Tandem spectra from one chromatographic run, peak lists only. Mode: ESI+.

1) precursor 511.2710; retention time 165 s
109.0958 777
147.0466 682
201.1305 919
223.0542 650
267.1616 999
279.1197 634
289.9927 999
300.1176 666
318.1922 650
431.0968 777
456.2367 792
466.1517 697
503.7195 713
509.1995 697

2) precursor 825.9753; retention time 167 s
185.0478 300
274.9296 378
310.0762 300
337.9027 314
352.1373 321
357.9005 300
381.1882 350
449.9250 307
469.9189 357
579.0963 321
671.1230 350
730.1929 307
795.5718 364
825.9664 999

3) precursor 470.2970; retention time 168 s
125.8768 250
149.0102 255
197.0812 290
202.9833 329
205.0185 255
225.1217 307
229.1527 999
230.1630 255
242.1425 375
283.1572 267
317.1175 227
340.1930 290
376.1423 278
399.1794 233

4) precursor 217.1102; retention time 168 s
121.0958 683
131.0510 932
137.0110 599
145.0719 766
155.0165 699
173.0712 982
176.9360 849
177.0101 749
195.0864 666
199.0192 999
200.0988 233

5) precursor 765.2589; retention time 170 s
139.0393 623
190.0572 610
231.1062 701
265.0938 532
292.9795 545
293.1328 558
319.1019 610
366.8832 649
367.0890 545
394.1461 714
425.1184 999
430.0607 545
595.0425 597
741.6604 688

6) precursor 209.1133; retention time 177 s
93.0300 371
118.0795 281
119.0872 759
126.8634 528
150.0786 330
163.0773 388
165.0528 421
167.9855 462
168.0655 371
177.9566 330
179.0654 347
207.1047 520
207.1383 363
209.1116 999

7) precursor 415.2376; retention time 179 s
135.0427 248
215.0313 369
259.0817 279
262.8560 236
267.1549 309
339.6535 279
367.0847 272
369.0433 363
383.2034 248
398.0706 242
413.1265 279
413.1966 254
413.2693 999
415.2418 321

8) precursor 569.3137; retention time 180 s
124.0459 103
137.0575 99
151.0773 89
181.0494 97
211.0923 93
293.1119 108
348.1786 93
433.0863 120
446.7812 93
468.2635 87
518.2991 139
527.7200 89
538.0840 110
569.3117 999

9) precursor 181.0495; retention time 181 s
95.0078 107
97.0673 140
97.9733 102
108.0196 92
110.0381 97
133.9188 102
137.0226 120
140.0397 128
141.9633 135
142.0230 192
151.0651 100
159.9697 89
179.1771 95
181.0482 999

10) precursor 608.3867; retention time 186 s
186.1240 203
283.1704 162
307.1534 169
337.2005 152
353.2135 162
381.9422 189
382.0277 162
394.2206 162
439.0998 199
519.2373 162
529.4769 186
591.3672 999
605.2137 213
608.3857 327

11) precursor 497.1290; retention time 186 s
127.0495 181
153.1538 187
155.0709 297
159.0464 165
181.0490 999
199.0609 265
210.1161 169
271.0987 172
325.0935 334
329.1077 172
343.1025 609
436.1107 184
464.8848 175
480.1069 231

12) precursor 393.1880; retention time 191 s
84.8710 145
120.9052 133
149.0230 294
151.0259 152
167.0362 288
228.0602 149
251.0691 139
267.1613 142
274.9228 168
301.0869 139
345.1068 174
358.2015 152
370.2139 139
393.1863 999

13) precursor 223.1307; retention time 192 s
77.0393 111
99.0715 166
163.0466 172
164.0774 128
176.9278 189
177.0602 283
193.0950 250
204.0876 216
205.0838 278
207.1381 205
218.8975 289
220.8540 178
221.1084 222
223.1288 999

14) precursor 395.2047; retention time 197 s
149.0247 73
149.1413 72
169.0550 96
170.0682 69
196.9777 78
245.1229 69
282.0630 73
314.2391 69
363.2930 88
381.3046 81
392.7007 82
393.1820 130
393.2205 72
395.2015 999

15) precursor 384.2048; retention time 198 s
100.0366 176
144.0766 183
161.0605 166
209.0472 160
210.1161 179
214.2440 205
220.2542 170
232.1234 170
320.0869 166
373.2131 330
373.7058 269
381.7321 250
382.2249 202
384.2053 999

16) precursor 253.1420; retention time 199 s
115.0734 194
149.0975 175
150.0979 175
158.0590 175
197.1257 160
202.1193 204
213.0716 160
215.1041 209
224.7632 194
234.1105 242
235.1591 179
251.1267 388
251.2047 218
253.1401 999

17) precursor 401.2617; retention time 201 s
205.0183 363
236.1214 369
254.1593 284
262.1271 312
274.1709 267
343.1244 295
373.6719 278
384.7378 324
385.7356 272
392.7484 517
393.7598 318
395.2246 999
395.7294 795
396.2356 511

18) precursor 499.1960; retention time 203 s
113.0710 80
119.0544 89
151.0379 89
163.0710 97
193.0865 73
256.1171 73
264.1250 75
289.0641 79
371.1253 69
384.0797 82
483.9247 82
496.6837 94
497.1701 96
499.1926 999

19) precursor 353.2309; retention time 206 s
123.0481 172
131.0029 168
205.7997 172
254.0735 180
276.0952 184
276.2176 168
281.0109 188
293.3198 172
295.2004 172
337.2258 223
351.1781 302
351.2274 168
351.2634 172
353.2292 999

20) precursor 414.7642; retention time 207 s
167.0767 425
177.1051 445
238.1531 425
261.1001 455
265.1644 435
271.0919 494
295.1936 494
300.0620 435
329.0779 474
382.1086 474
399.1429 504
406.2462 999
412.1328 474
413.2075 653

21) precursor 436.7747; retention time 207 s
181.0492 655
191.0705 407
199.1259 393
221.1377 710
232.1298 448
254.1443 579
287.1727 400
379.6894 420
396.1746 386
397.1258 372
417.7376 641
418.1690 427
428.7645 586
436.7734 999

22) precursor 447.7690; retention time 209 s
131.0076 373
133.0863 634
155.0932 425
161.0565 388
177.1158 999
199.1263 753
232.1264 425
233.0764 395
291.0711 395
309.1929 418
325.8161 395
381.1918 388
422.1358 507
439.7589 403

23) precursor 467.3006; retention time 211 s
355.1086 359
361.0926 480
361.1607 366
409.2497 381
424.7363 359
450.2921 435
458.7797 359
459.2832 701
461.2682 953
461.7653 999
462.2767 366
465.1080 359
465.2816 709
467.2987 374

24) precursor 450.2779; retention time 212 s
117.0888 484
159.0914 515
177.1078 494
221.1468 505
238.1255 505
243.1482 999
267.2360 669
394.1254 566
408.2193 463
410.1073 453
415.2384 463
440.0007 546
448.1279 484
448.1574 453

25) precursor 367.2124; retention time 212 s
117.0888 120
147.0729 142
187.0753 144
202.1475 112
207.1008 110
233.1127 104
251.1278 192
272.1250 104
276.2243 115
304.2512 152
309.1681 171
331.1794 104
365.1924 243
367.2092 999

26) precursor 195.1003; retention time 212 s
106.0336 940
115.0562 960
123.0459 999
133.0885 979
141.0586 882
145.0765 587
148.9687 803
151.9640 529
193.0839 822

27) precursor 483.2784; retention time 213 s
105.0705 145
106.1032 152
177.1086 256
179.0704 132
221.1394 145
252.1770 132
393.2172 142
458.7857 140
461.2699 132
461.7829 142
473.2825 355
480.8010 500
481.2493 221
483.2779 999

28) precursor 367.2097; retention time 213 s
161.0983 200
165.0884 173
175.1534 154
205.0267 215
233.1917 173
251.0153 169
251.1241 250
282.1731 173
291.1548 173
301.1419 158
309.1618 169
365.1537 219
365.1913 258
367.2092 999

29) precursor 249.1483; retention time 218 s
131.0051 229
135.0748 255
166.9807 234
196.0930 244
210.0494 197
212.9872 324
227.2072 244
229.0618 250
229.1190 213
233.0852 223
240.0455 282
240.1197 319
247.1582 250
249.1476 999

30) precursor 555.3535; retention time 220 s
298.1412 548
327.1267 569
347.1760 634
375.2079 559
406.2671 537
439.6621 601
535.2579 559
547.3365 601
549.3290 559
549.8629 644
550.3530 719
550.8060 548
553.3293 655
555.3513 999

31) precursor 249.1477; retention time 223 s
111.1472 154
119.0826 195
128.0584 366
137.0922 430
139.0166 260
168.0806 398
177.0176 171
191.0181 284
215.1447 406
227.1022 471
232.0897 325
240.2459 235
247.0018 325
249.1491 999

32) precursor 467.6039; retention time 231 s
144.0831 272
188.0986 303
190.1249 281
210.1183 281
232.1243 316
254.1348 441
257.8134 281
277.0842 290
280.1469 277
331.2075 255
461.9226 999
462.2639 380
465.2450 264
465.9394 428

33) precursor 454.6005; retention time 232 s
122.0345 617
146.0895 651
155.0975 696
200.1234 595
232.1196 617
243.1478 999
265.1599 651
270.8423 662
284.1415 662
287.1788 752
413.1466 651
419.3261 617
452.2653 707
452.9389 909

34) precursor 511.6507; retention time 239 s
133.0840 999
188.0974 815
199.1267 689
221.1438 609
243.1357 678
293.1763 689
293.2036 700
309.2090 964
467.3462 735
506.2722 746
506.3036 678
509.3077 746
509.3146 666
509.9731 712

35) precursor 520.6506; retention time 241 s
177.1078 999
229.1249 523
243.1528 561
278.8367 466
298.1071 485
321.1200 476
480.4946 523
487.6710 466
489.4789 590
498.4982 552
504.5453 599
505.2563 476
517.9996 447
520.6476 542

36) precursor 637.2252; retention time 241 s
227.1233 495
275.0711 427
290.0939 475
295.1936 553
346.1722 456
353.2655 504
362.0912 427
439.1249 446
503.2990 650
504.1878 592
567.4645 485
593.3286 514
626.1866 485
637.2239 999

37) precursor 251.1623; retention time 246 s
177.0098 160
190.2132 177
192.9208 152
207.0721 211
211.0892 190
230.1173 219
231.9444 42
233.0580 152
233.1583 139
249.1648 253
249.2653 30
251.1619 999

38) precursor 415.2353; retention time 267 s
124.0810 410
133.0378 373
137.0944 313
139.0494 350
166.0920 343
176.0497 365
195.0019 358
227.1230 649
232.0895 552
332.6907 373
390.4118 447
403.7197 358
413.2635 723
415.2338 999

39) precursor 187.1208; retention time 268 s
109.1046 258
110.0316 176
123.0744 203
137.0339 203
142.0694 185
143.9652 221
155.0656 176
157.0495 203
157.0720 226
161.1132 190
169.0468 172
185.0229 190
185.1231 226
187.1193 999

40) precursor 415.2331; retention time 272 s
125.0981 319
126.1000 361
155.1005 369
167.0631 319
199.1228 397
211.0631 298
227.1278 858
245.9272 383
299.0905 453
301.1315 326
320.3073 319
340.0639 305
374.1681 326
413.2617 999

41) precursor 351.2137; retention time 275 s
157.0995 211
193.8394 272
205.0864 161
219.1621 239
227.1351 233
250.0669 244
290.2427 261
298.7256 289
315.1953 294
337.1926 261
349.1858 239
349.2164 450
349.2482 189
351.2121 999

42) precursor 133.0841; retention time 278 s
106.0683 433
110.9773 455
113.9647 999
117.0413 433
118.0579 477
119.0500 166
121.0867 200
126.8923 433
131.0826 344

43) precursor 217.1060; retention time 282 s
90.9758 198
127.8265 143
154.8699 173
158.9607 232
161.0652 148
174.9925 198
176.0287 193
186.9335 237
187.0097 79
193.0062 297
198.0569 257
207.8544 45
217.1031 999

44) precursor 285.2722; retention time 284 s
82.9748 749
117.0693 731
129.9412 963
142.0837 767
143.1055 696
178.9530 642
229.1159 714
243.2286 749
244.1264 714
247.0642 714
254.1938 803
266.9754 803
283.1449 856
283.1832 999

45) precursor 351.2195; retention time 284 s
126.9797 243
191.0647 226
236.1058 337
241.1288 270
260.9037 270
268.8745 260
291.2132 221
293.0295 232
293.1760 260
313.2056 215
320.1539 270
337.0865 270
349.2010 392
351.2169 999

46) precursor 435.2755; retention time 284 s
166.8264 149
174.9583 228
202.1189 138
248.9164 149
249.1582 145
258.1402 166
372.9869 156
376.9754 149
391.2028 145
394.1051 135
396.0909 169
417.2883 142
433.2561 221
435.2714 999

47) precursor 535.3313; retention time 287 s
199.1255 707
210.1216 535
232.1170 515
233.1186 525
293.1693 525
341.0958 535
396.3802 676
443.1744 555
486.2829 666
519.2546 565
525.2852 596
533.3035 717
533.3848 707
535.3311 999

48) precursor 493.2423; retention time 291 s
119.0154 343
249.1396 373
281.1444 388
282.0661 350
287.1727 462
287.6822 328
352.2077 365
366.1964 365
391.7899 365
473.3800 336
481.4067 485
491.2635 581
491.2909 380
493.2438 999

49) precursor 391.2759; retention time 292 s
85.9118 396
124.0790 441
149.0214 999
150.0247 450
185.0908 396
300.0309 468
300.1722 504
323.2275 495
326.9051 477
331.2082 450
367.8395 531
373.2192 405
389.1943 396
389.2329 405

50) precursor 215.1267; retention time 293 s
105.0518 999
125.9882 579
154.9889 631
155.9865 929
183.0253 175
186.1155 526
192.9980 806
213.1614 579

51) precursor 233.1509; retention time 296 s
131.0029 281
148.0665 312
149.1363 273
174.9717 375
206.0339 203
231.0874 437
231.1661 320
233.1474 999

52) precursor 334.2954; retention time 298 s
149.0172 244
205.0807 475
220.8922 524
229.1943 560
258.9019 536
259.1869 207
277.1774 451
279.2255 402
294.2402 646
314.2738 512
315.1812 110
318.2163 122
334.2921 999

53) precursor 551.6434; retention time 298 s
85.1039 716
102.0650 775
140.1311 880
145.0141 865
256.1585 701
283.3408 954
298.3453 895
299.9273 671
411.2321 701
488.2333 701
509.9863 835
537.3309 686
549.2973 805
549.3624 999

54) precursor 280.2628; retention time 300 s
107.0853 288
109.1005 250
109.1255 333
119.0869 320
138.0937 359
149.0196 256
177.0415 263
184.0984 410
191.0318 352
221.0431 314
238.8168 282
241.1104 275
253.0878 320
280.2603 999

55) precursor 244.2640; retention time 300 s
97.9988 103
152.8435 15
161.9911 129
171.0973 93
174.0463 101
175.9299 13
189.0430 76
190.9577 161
205.1008 111
207.1752 149
213.0773 114
227.0333 114
227.1983 124
244.2622 999

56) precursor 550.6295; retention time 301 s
96.0776 910
133.0839 767
169.1221 785
185.0962 964
265.1449 999
293.1422 785
299.3434 981
345.1916 999
420.9015 821
429.7125 785
429.9646 731
437.1665 803
508.9714 945
526.9874 785

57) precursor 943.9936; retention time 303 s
206.9259 371
237.0578 340
244.1234 325
279.1257 409
330.9292 325
331.1863 348
418.9682 333
492.1989 356
499.1773 356
524.9705 318
563.3282 333
716.1001 325
819.7703 340
943.9880 999

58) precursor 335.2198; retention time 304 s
139.0777 111
189.1277 144
222.1392 109
223.0983 141
256.1012 98
263.0814 125
270.9574 109
273.3277 166
286.0573 160
299.1937 111
302.2029 100
306.1283 103
307.2366 122
335.2189 999

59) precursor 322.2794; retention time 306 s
97.0985 454
235.1131 504
238.0485 515
289.1385 484
291.2608 494
295.1592 454
302.0576 454
304.7579 454
304.8899 565
305.2236 484
305.2560 454
305.7662 575
313.7661 999
322.2779 898

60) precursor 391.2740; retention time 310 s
149.0238 999
150.0235 311
167.0360 347
188.1600 251
197.8358 239
239.9899 299
264.2673 347
279.1641 287
329.1865 293
331.1862 245
370.1483 275
383.1831 311
389.2081 317
389.2345 245

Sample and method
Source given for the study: Homo sapiens
Acquired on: maXis
Study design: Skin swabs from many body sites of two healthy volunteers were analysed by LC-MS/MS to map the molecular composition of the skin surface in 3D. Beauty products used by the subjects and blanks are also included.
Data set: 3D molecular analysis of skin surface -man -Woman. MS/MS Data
